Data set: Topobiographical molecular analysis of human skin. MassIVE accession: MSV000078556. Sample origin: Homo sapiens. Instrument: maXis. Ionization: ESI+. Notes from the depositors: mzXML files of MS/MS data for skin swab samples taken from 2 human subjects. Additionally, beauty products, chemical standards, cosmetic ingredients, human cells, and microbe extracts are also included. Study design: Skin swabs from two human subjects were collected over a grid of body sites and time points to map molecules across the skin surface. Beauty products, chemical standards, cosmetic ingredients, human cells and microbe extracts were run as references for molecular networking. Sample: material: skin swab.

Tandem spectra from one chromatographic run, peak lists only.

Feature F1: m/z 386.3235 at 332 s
<peaks>
113.070  9,
114.055  5,
115.086  4,
159.076  100,
160.078  7,
176.103  3,
211.206  10,
228.232  3,
325.284  4,
341.133  3,
351.264  4,
369.275  93,
370.276  23,
371.281  5,
384.307  2,
386.325  3
</peaks>

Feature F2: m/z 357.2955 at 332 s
<peaks>
101.069  25,
102.056  7,
105.034  16,
123.114  8,
125.074  7,
129.066  70,
130.049  100,
131.051  13,
147.075  64,
163.075  36,
207.141  7,
228.233  13,
278.185  7,
294.244  9,
311.262  15,
321.247  8,
339.259  18,
340.249  9
</peaks>

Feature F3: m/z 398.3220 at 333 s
<peaks>
107.090  7,
109.093  9,
113.069  13,
115.093  8,
118.943  7,
131.088  8,
159.075  58,
160.082  10,
176.103  9,
205.194  12,
281.246  43,
282.252  13,
321.154  8,
355.297  8,
373.121  7,
381.274  100,
382.277  23,
395.368  11
</peaks>

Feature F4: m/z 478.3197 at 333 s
<peaks>
104.062  8,
151.072  7,
163.083  8,
168.074  7,
183.105  11,
197.161  7,
201.131  8,
215.129  7,
225.038  8,
231.176  15,
258.168  7,
263.247  8,
313.951  8,
324.129  7,
337.146  8,
337.276  100,
338.276  39,
398.330  8
</peaks>

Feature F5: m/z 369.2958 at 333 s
<peaks>
98.101  6,
113.072  13,
114.055  7,
115.087  15,
121.102  7,
129.065  16,
130.050  23,
147.078  14,
149.131  9,
159.077  100,
159.109  6,
211.204  21,
212.206  9,
223.205  13,
228.231  12,
240.239  6,
268.261  14,
352.247  9
</peaks>

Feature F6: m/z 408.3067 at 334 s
<peaks>
113.061  61,
117.049  64,
121.058  69,
154.019  69,
163.006  69,
172.098  61,
192.880  61,
194.196  56,
233.950  56,
283.168  56,
341.108  64,
343.116  56,
358.245  67,
366.183  61,
371.245  75,
391.258  100,
394.262  58,
405.769  75
</peaks>

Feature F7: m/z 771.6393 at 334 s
<peaks>
107.053  8,
131.067  7,
159.074  18,
229.077  8,
236.163  9,
242.149  8,
272.160  8,
303.188  8,
355.841  8,
369.274  26,
370.276  13,
386.302  100,
387.306  21,
388.299  11,
398.200  7,
574.418  8,
583.013  8,
766.401  8
</peaks>

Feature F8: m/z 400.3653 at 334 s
<peaks>
93.070  6,
128.070  6,
159.074  12,
165.018  6,
191.099  6,
201.122  6,
235.201  6,
237.227  6,
281.248  100,
282.251  15,
299.004  7,
321.086  6,
347.297  6,
375.123  9,
378.161  7,
381.271  22,
397.331  7,
398.328  26
</peaks>

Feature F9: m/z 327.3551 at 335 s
<peaks>
91.056  11,
93.070  10,
115.042  9,
117.051  10,
193.120  17,
218.196  9,
229.185  10,
258.181  9,
267.158  11,
267.266  15,
276.222  12,
285.280  40,
286.285  20,
291.191  8,
307.663  9,
309.249  9,
310.311  100,
311.316  31
</peaks>

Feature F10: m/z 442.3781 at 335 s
<peaks>
93.072  60,
97.994  44,
108.042  47,
111.076  51,
131.974  42,
155.104  44,
188.132  44,
211.924  42,
231.173  42,
245.228  44,
266.249  44,
293.126  44,
311.164  42,
311.224  42,
325.207  44,
380.125  84,
398.132  100,
400.162  49
</peaks>

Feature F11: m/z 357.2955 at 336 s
<peaks>
95.084  4,
101.071  4,
105.033  4,
109.101  6,
129.065  45,
130.050  100,
131.052  11,
133.060  4,
137.133  3,
147.076  63,
148.078  7,
163.074  20,
211.204  18,
212.207  5,
228.230  16,
229.233  5,
339.265  6,
340.254  8
</peaks>

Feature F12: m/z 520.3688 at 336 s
<peaks>
109.066  6,
111.083  5,
125.001  21,
184.074  100,
185.076  5,
186.075  9,
232.138  7,
263.237  10,
279.197  6,
337.272  42,
338.278  12,
339.274  7,
351.713  5,
379.202  5,
386.711  5,
485.330  8,
485.363  5,
502.331  6
</peaks>

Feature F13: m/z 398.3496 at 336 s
<peaks>
130.053  37,
130.967  51,
133.087  39,
135.118  39,
197.108  34,
199.170  39,
215.178  34,
237.216  42,
269.171  44,
281.244  100,
282.248  34,
308.260  36,
339.245  64,
340.264  36,
379.322  36,
381.273  75,
382.281  59,
396.244  36
</peaks>

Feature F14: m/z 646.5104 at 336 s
<peaks>
133.086  44,
177.111  14,
197.133  13,
215.201  13,
221.138  16,
259.227  23,
260.225  12,
265.161  16,
284.179  13,
289.181  12,
301.170  12,
309.195  23,
337.109  13,
379.262  14,
613.346  15,
629.450  100,
630.447  37,
631.453  15
</peaks>

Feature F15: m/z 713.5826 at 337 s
<peaks>
99.046  6,
129.065  9,
130.049  28,
147.077  16,
171.113  9,
177.113  11,
211.063  7,
221.142  9,
228.228  7,
264.180  7,
340.251  9,
357.274  100,
358.278  29,
359.284  9,
398.271  6,
487.345  6,
529.846  6,
711.420  11
</peaks>

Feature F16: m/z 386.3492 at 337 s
<peaks>
109.103  35,
159.078  70,
171.116  35,
196.043  37,
250.002  45,
269.246  35,
270.251  37,
289.127  35,
310.089  35,
323.119  65,
325.261  45,
326.212  35,
341.127  100,
348.061  42,
348.131  38,
369.275  38,
384.257  38,
384.310  50
</peaks>

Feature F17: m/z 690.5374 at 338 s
<peaks>
124.078  20,
131.090  36,
133.085  51,
221.136  37,
227.125  18,
232.123  19,
253.158  18,
305.245  18,
309.197  22,
347.204  20,
377.269  18,
379.257  45,
461.247  19,
465.265  24,
518.294  20,
637.401  20,
673.471  100,
687.402  19
</peaks>

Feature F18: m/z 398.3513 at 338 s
<peaks>
105.067  30,
130.045  27,
133.062  26,
155.104  35,
166.086  28,
167.101  30,
171.100  28,
173.093  26,
177.113  47,
189.126  26,
191.104  52,
205.101  27,
221.133  58,
281.247  100,
283.141  30,
327.204  31,
339.261  56,
384.306  27
</peaks>

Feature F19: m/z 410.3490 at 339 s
<peaks>
98.975  24,
112.075  42,
133.089  26,
155.111  22,
175.110  57,
179.982  21,
193.079  23,
198.054  25,
199.064  21,
221.222  24,
253.152  24,
267.034  22,
267.158  22,
280.278  22,
340.163  40,
351.250  100,
352.253  36,
395.305  26
</peaks>

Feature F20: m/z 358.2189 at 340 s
<peaks>
105.033  19,
106.033  6,
107.046  5,
129.066  5,
130.051  10,
135.080  11,
138.106  6,
147.071  5,
161.096  18,
162.100  7,
163.076  49,
164.079  8,
173.093  5,
191.107  100,
192.112  9,
199.134  5,
255.133  5,
259.134  6
</peaks>

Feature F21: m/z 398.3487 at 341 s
<peaks>
112.074  38,
129.100  37,
133.083  50,
144.104  21,
150.104  19,
156.951  19,
175.106  81,
175.152  20,
240.062  20,
255.231  30,
281.254  23,
338.263  22,
339.252  100,
339.305  23,
340.251  46,
363.207  19,
383.288  20,
396.313  22
</peaks>

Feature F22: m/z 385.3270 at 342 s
<peaks>
84.114  9,
98.064  9,
112.075  38,
113.078  9,
129.106  9,
136.044  11,
157.102  10,
175.107  100,
176.112  14,
195.070  8,
251.135  8,
325.281  12,
326.280  10,
327.251  11,
367.298  14,
368.298  14,
369.302  9,
383.251  10
</peaks>

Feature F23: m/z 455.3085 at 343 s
<peaks>
98.987  38,
125.094  34,
192.869  36,
207.207  33,
251.160  34,
261.151  40,
266.113  62,
282.051  33,
298.258  41,
299.257  100,
311.189  36,
319.226  45,
338.111  40,
347.238  33,
376.327  33,
379.223  59,
396.658  36,
414.276  38
</peaks>

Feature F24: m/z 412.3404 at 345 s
<peaks>
97.103  4,
113.070  5,
121.014  2,
121.101  6,
135.115  4,
159.076  43,
176.098  3,
219.210  7,
237.220  14,
242.072  3,
316.256  2,
349.282  3,
351.297  9,
377.276  4,
395.291  100,
396.293  16,
397.297  6,
410.328  2
</peaks>

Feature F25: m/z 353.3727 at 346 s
<peaks>
99.080  14,
107.086  15,
108.970  16,
133.099  15,
181.120  14,
199.067  14,
217.075  15,
290.135  16,
295.203  13,
295.289  15,
296.298  11,
319.221  10,
331.302  18,
336.324  100,
337.327  33,
347.223  14,
351.128  14,
351.219  14
</peaks>

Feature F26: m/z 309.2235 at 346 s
<peaks>
96.054  8,
109.103  7,
115.090  6,
123.043  7,
130.050  8,
165.133  7,
174.141  8,
175.943  9,
193.122  100,
194.123  18,
195.134  13,
201.110  6,
249.148  7,
253.092  8,
270.087  8,
275.205  8,
292.211  8,
293.227  7
</peaks>

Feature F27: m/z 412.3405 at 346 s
<peaks>
105.072  3,
113.070  15,
125.097  3,
138.141  3,
159.076  54,
160.079  6,
181.165  3,
219.210  5,
220.214  5,
237.221  10,
238.234  3,
277.221  4,
323.188  3,
395.290  100,
395.463  3,
396.293  42,
397.296  6,
410.330  3
</peaks>

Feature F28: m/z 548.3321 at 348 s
<peaks>
124.999  12,
135.116  9,
154.123  7,
177.081  7,
184.008  8,
184.073  15,
198.848  8,
206.950  8,
252.179  9,
363.290  100,
364.291  24,
409.241  9,
425.992  8,
431.128  8,
431.286  9,
531.371  8,
545.350  9,
546.353  17
</peaks>

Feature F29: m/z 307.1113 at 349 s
<peaks>
95.016  8,
105.037  8,
107.086  13,
125.098  8,
135.082  8,
153.090  16,
163.075  32,
165.093  22,
177.126  11,
193.122  9,
243.100  9,
245.190  15,
263.198  12,
272.239  8,
273.182  8,
291.195  100,
292.197  10,
305.169  8
</peaks>

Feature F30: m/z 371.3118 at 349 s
<peaks>
101.071  7,
102.054  7,
112.049  8,
119.084  7,
121.108  11,
129.065  30,
130.049  100,
132.055  7,
147.076  44,
148.063  7,
156.982  8,
170.999  9,
181.158  7,
242.250  22,
291.193  11,
351.061  8,
354.279  23,
357.206  13
</peaks>
